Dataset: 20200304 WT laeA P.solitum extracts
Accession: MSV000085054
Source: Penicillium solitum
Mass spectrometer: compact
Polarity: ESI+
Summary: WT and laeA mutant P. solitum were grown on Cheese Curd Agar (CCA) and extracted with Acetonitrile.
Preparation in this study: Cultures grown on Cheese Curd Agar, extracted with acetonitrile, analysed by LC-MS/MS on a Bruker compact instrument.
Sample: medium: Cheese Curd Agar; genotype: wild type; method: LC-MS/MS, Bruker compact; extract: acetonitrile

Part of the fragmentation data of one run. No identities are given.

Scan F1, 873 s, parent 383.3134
[142.9892,1] [159.0096,2] [168.0192,2] [169.0341,2] [172.9859,3]
[174.9905,2] [176.9825,2] [183.0450,2] [185.0120,2] [187.0059,3]
[188.0369,1] [189.0040,3] [190.9952,3] [201.0330,2] [210.9963,2]
[211.0731,1] [215.0285,1] [383.3120,100]

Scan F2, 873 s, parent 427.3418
[98.1048,6] [111.1135,6] [121.1015,5] [127.1092,8] [167.1032,13]
[169.0886,5] [184.0206,7] [185.1159,11] [186.0203,7] [189.0146,36]
[203.1301,8] [301.1359,27] [311.3027,16] [315.1210,34] [316.1173,7]
[334.2048,5] [425.3319,6] [427.3382,100]

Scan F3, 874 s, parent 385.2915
[96.0857,2] [97.0681,2] [116.0506,4] [135.0042,2] [148.9947,3]
[158.9946,2] [170.0119,3] [172.0077,3] [174.9998,2] [184.0262,2]
[184.0617,3] [186.0238,3] [187.0537,2] [285.3131,3] [294.3084,4]
[318.2345,3] [383.3112,82] [385.2939,100]

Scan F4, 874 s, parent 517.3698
[142.1279,1] [174.1285,2] [222.1201,2] [238.1065,2] [257.2861,1]
[258.2783,1] [293.0714,1] [318.2318,1] [320.2685,1] [341.1882,1]
[355.3340,1] [406.2822,1] [515.3350,3] [515.3872,11] [515.4621,1]
[515.5050,2] [515.5389,1] [517.3704,100]

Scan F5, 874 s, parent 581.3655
[133.0823,2] [133.0985,2] [223.0593,2] [251.0432,2] [281.2548,2]
[283.2576,3] [285.1661,2] [304.2630,2] [315.0834,2] [318.2330,3]
[338.0122,2] [371.1646,2] [444.7758,2] [496.3239,2] [545.3564,2]
[578.6534,2] [579.7043,2] [581.3673,100]

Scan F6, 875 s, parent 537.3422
[177.1116,1] [256.2628,18] [257.2664,2] [283.2598,4] [284.2960,5]
[295.0594,1] [311.2966,8] [312.3018,1] [318.8004,1] [319.7981,1]
[336.7936,1] [363.7764,1] [381.8132,1] [397.7943,1] [408.7988,1]
[535.3066,1] [535.3635,2] [537.3391,100]

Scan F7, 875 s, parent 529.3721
[113.1046,34] [125.0978,45] [133.0864,31] [149.1392,31] [177.1096,41]
[184.8873,45] [214.0902,33] [233.1921,100] [252.1166,36] [277.2151,53]
[320.2566,48] [383.1154,36] [492.7324,34] [496.8408,34] [510.3890,31]
[527.1959,48] [527.2929,96] [527.4001,98]

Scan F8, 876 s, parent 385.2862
[107.9723,8] [128.1416,11] [133.0278,7] [142.9949,7] [163.0127,8]
[173.0300,9] [181.0667,7] [182.0139,9] [185.0522,8] [186.0511,10]
[198.0183,8] [198.0943,9] [209.0820,7] [214.1518,8] [271.1115,9]
[294.3654,8] [318.2386,15] [383.3134,100]

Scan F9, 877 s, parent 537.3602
[122.0907,29] [177.1098,24] [256.2664,36] [285.2732,23] [318.2322,37]
[320.2471,32] [327.2094,30] [453.7810,48] [467.1335,27] [471.1826,23]
[471.8026,100] [489.8013,51] [523.4454,28] [535.1750,26] [535.3316,39]
[535.3664,45] [535.3999,23] [535.4459,35]

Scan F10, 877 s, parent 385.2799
[97.0988,12] [107.0837,26] [148.0225,11] [158.0385,14] [164.0263,14]
[174.0001,26] [174.0245,12] [176.0076,18] [188.0064,14] [189.0855,11]
[211.0792,17] [213.9527,12] [245.0646,14] [245.1848,11] [294.3133,20]
[318.2553,15] [383.3147,100] [383.3722,20]

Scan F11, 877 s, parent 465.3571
[142.0637,9] [153.0829,7] [177.1300,7] [197.0596,7] [200.9748,6]
[201.9973,7] [223.0615,8] [287.1275,7] [288.1496,8] [301.9987,8]
[321.1255,8] [327.2243,8] [338.1646,9] [338.2273,7] [358.7967,8]
[463.2452,8] [463.3106,54] [465.3559,100]

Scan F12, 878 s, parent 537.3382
[125.0673,2] [129.9864,2] [133.0843,2] [189.1111,1] [256.2615,13]
[256.3134,2] [274.2686,2] [282.2753,2] [283.2619,7] [284.2927,4]
[311.2897,11] [312.3613,2] [318.7871,2] [363.8148,2] [366.7325,1]
[374.2427,2] [409.7916,2] [537.3391,100]

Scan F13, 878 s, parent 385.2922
[95.0894,2] [109.1013,3] [143.0878,2] [144.9925,2] [153.0938,2]
[157.0039,2] [171.0293,2] [182.0260,2] [184.8847,2] [195.0708,2]
[202.9935,2] [215.0822,3] [251.0994,2] [271.1676,2] [294.3109,3]
[311.2704,2] [383.3076,10] [385.2932,100]

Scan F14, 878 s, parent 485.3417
[122.1003,6] [129.9883,6] [165.0930,6] [178.1588,10] [205.0723,6]
[228.2309,22] [233.1945,9] [256.2578,8] [283.2633,8] [284.2620,9]
[307.8224,6] [316.2198,6] [421.3262,6] [483.1943,10] [483.2623,17]
[483.3195,6] [483.3977,20] [485.3427,100]

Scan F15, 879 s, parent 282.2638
[95.0859,95] [97.0644,49] [97.1015,100] [100.0766,55] [100.1103,12]
[102.0914,11] [107.0862,55] [109.1010,43] [111.0800,41] [111.1166,16]
[114.0911,31] [119.0866,12] [121.0998,41] [123.1151,13] [125.0962,23]
[135.1158,24] [149.1335,11] [240.2661,15]

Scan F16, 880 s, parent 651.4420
[101.0933,6] [189.0860,7] [238.0798,6] [297.2793,7] [299.9306,6]
[332.2255,7] [345.8521,7] [354.1645,7] [354.3135,6] [402.2491,6]
[427.7760,7] [439.2181,10] [445.1145,6] [477.3168,7] [537.3082,6]
[648.7451,6] [649.4561,94] [651.4420,100]

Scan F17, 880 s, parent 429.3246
[97.1037,1] [121.0984,2] [139.1103,3] [158.9606,1] [167.1070,2]
[172.0069,2] [189.0178,2] [301.1354,3] [309.2720,2] [311.2967,12]
[312.2907,2] [315.1245,3] [316.1252,2] [427.2391,1] [427.2656,2]
[427.3287,4] [427.4103,2] [429.3190,100]

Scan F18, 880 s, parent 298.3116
[95.0859,36] [96.1040,12] [97.0625,19] [97.0962,9] [102.0892,25]
[107.0838,16] [109.1041,25] [112.0764,10] [116.1032,16] [135.1168,15]
[139.1110,13] [153.1502,10] [169.1259,10] [183.1399,11] [183.1714,9]
[212.2119,10] [256.2641,100] [257.2715,28]

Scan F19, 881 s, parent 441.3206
[97.1016,8] [109.0988,6] [121.0661,4] [133.1010,5] [167.1018,5]
[172.0324,8] [174.0012,6] [184.0152,6] [185.1214,6] [309.6723,5]
[310.1900,4] [331.1112,4] [331.1419,5] [385.2661,5] [425.2300,5]
[439.2265,12] [439.3127,4] [441.3144,100]

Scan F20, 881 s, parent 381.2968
[107.0818,13] [167.0553,17] [174.1183,18] [176.9789,15] [184.0309,13]
[185.0496,12] [188.0170,27] [189.0050,18] [199.0248,18] [199.0426,14]
[228.9594,14] [238.1109,12] [245.1257,13] [256.2123,13] [311.0548,13]
[315.1993,14] [327.1709,13] [381.2982,100]

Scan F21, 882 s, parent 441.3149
[129.9939,7] [137.0964,7] [146.1318,9] [170.0134,12] [177.1052,8]
[181.0903,7] [183.9967,8] [237.0883,8] [247.0493,9] [301.1372,8]
[313.1063,9] [331.1349,7] [352.6977,8] [362.0311,7] [395.2985,9]
[409.2404,7] [439.1989,10] [441.3176,100]

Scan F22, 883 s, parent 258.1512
[95.0981,2] [100.0781,4] [102.0913,15] [114.0902,2] [116.1147,2]
[130.1219,3] [130.9989,3] [131.1235,2] [158.1519,3] [172.1714,4]
[200.2056,3] [202.9564,2] [256.2631,100]

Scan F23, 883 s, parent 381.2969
[97.1073,57] [100.0809,56] [145.1070,56] [149.0226,48] [166.0144,53]
[171.0309,100] [174.0047,91] [185.0117,47] [185.9948,48] [186.0165,51]
[189.0147,65] [190.0654,55] [191.0105,47] [198.0131,64] [231.0416,49]
[270.0343,58] [271.0164,57] [341.3681,70]

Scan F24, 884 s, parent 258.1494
[102.0915,13] [116.1049,6] [141.9770,2] [145.0930,3] [157.9748,2]
[158.1515,2] [172.1702,2] [200.2001,2] [255.9344,2] [256.2618,100]

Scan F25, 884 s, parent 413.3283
[109.0966,2] [119.0840,10] [157.9254,2] [160.9818,2] [163.1529,2]
[172.0244,2] [173.9949,3] [174.1235,2] [181.1581,2] [205.8613,2]
[230.9519,2] [291.0432,2] [320.3359,3] [321.3148,3] [333.1803,2]
[366.3276,2] [371.1809,2] [413.3225,100]

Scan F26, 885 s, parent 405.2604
[119.0865,8] [127.1109,2] [149.0219,8] [171.0614,2] [174.0125,2]
[196.1119,15] [241.0268,2] [248.0614,2] [283.2671,3] [284.2666,6]
[290.1622,2] [293.1365,5] [294.1465,3] [339.4001,2] [376.2075,2]
[387.2408,2] [390.2354,3] [405.2628,100]

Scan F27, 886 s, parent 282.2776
[95.0853,100] [97.0646,35] [97.1010,98] [100.0763,52] [100.1112,9]
[102.0948,14] [107.0861,48] [109.1030,31] [111.0826,19] [111.1174,23]
[114.0932,23] [121.1010,36] [123.1167,12] [125.0949,15] [128.1070,16]
[135.1169,25] [139.1098,12] [240.2691,23]

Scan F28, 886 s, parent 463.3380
[106.9487,16] [129.9952,17] [140.0668,16] [158.9627,23] [184.8915,24]
[191.0970,17] [196.0107,19] [221.0875,17] [254.2055,16] [257.1093,16]
[324.9747,19] [337.1445,31] [337.2365,35] [341.2353,17] [343.2495,16]
[351.2187,33] [352.2230,18] [461.3134,100]

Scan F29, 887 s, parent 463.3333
[156.1026,27] [185.1697,33] [196.9921,33] [215.0950,26] [222.9401,36]
[225.0818,49] [239.0615,31] [259.8856,25] [302.9796,31] [320.2581,37]
[321.2893,29] [331.2444,25] [337.2262,58] [352.2110,29] [393.3039,28]
[423.2628,32] [461.3099,100] [461.4039,26]

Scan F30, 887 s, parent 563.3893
[247.2335,3] [256.2576,3] [267.1539,3] [281.2964,7] [282.2785,9]
[283.2832,2] [284.2925,2] [292.2367,2] [308.6919,2] [310.3038,3]
[310.3249,2] [311.3701,2] [387.9268,3] [389.2596,2] [561.3984,100]
[561.5238,6] [563.3918,61]
